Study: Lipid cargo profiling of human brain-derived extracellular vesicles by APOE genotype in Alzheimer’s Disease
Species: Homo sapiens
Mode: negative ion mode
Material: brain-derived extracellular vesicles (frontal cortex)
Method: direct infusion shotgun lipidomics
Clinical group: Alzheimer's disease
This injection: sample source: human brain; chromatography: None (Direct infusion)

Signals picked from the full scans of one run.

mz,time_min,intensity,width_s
803.544,3.27,9.6e4,12
830.552,3.27,8.9e4,8
905.624,3.28,4.6e5,28
796.562,3.28,4.3e5,17
602.520,3.28,3.3e5,20
794.569,3.28,2.7e5,8
810.566,3.28,2.1e5,15
891.646,3.28,1.6e5,9
752.561,3.28,1.0e5,4
841.504,3.28,9.1e4,10
888.561,3.29,3.9e5,8
738.503,3.29,3.6e5,30
850.559,3.29,2.6e5,4
835.569,3.29,2.3e5,8
914.586,3.29,2.1e5,8
759.539,3.29,2.0e5,8
847.555,3.29,2.0e5,28
822.564,3.29,1.7e5,29
849.663,3.29,1.6e5,4
932.524,3.29,1.5e5,8
904.655,3.29,1.4e5,8
865.580,3.29,1.4e5,30
772.551,3.29,1.3e5,8
870.551,3.29,1.1e5,13
790.504,3.29,8.9e4,4
556.305,3.30,1.3e5,8
745.504,3.30,1.3e5,12
692.944,3.30,1.1e5,11
835.627,3.30,9.9e4,8
943.805,3.30,9.9e4,27
859.529,3.36,1.4e5,10
798.564,3.36,1.1e5,3
606.379,3.36,9.4e4,6
840.574,3.38,3.1e5,8
749.495,3.38,1.8e5,4
792.553,3.38,1.5e5,18
842.530,3.38,8.7e4,5
859.533,3.42,1.6e5,8
810.565,3.46,1.7e5,10
754.539,3.46,9.3e4,14
840.572,3.47,2.3e5,14
810.565,3.47,1.5e5,11
896.567,3.47,1.4e5,7
754.517,3.47,8.9e4,9
796.562,3.48,3.7e5,19
904.655,3.48,9.1e4,8
859.533,3.56,1.2e5,6
798.566,3.57,1.1e5,7
840.574,3.58,2.6e5,14
792.553,3.62,1.6e5,8
752.012,3.67,1.0e5,3
886.510,3.69,8.6e4,5
661.548,3.76,1.0e5,3
851.566,3.81,1.9e5,2
859.531,3.81,1.6e5,10
609.950,3.81,1.3e5,7
759.520,3.81,1.2e5,15
742.942,3.81,1.2e5,10
848.653,3.81,1.1e5,9
783.538,3.81,9.8e4,11
554.955,3.81,8.8e4,12
800.503,3.81,8.7e4,5
853.510,3.82,9.0e4,9
792.554,3.84,1.4e5,14
798.564,3.85,2.0e5,5
808.514,3.85,1.8e5,10
792.555,3.85,1.8e5,14
811.570,3.85,1.5e5,8
721.504,3.85,1.2e5,10
904.656,3.85,1.1e5,8
900.527,3.85,1.1e5,6
752.560,3.85,9.8e4,14
918.545,3.85,9.7e4,13
803.544,3.85,9.3e4,14
655.564,3.85,9.3e4,21
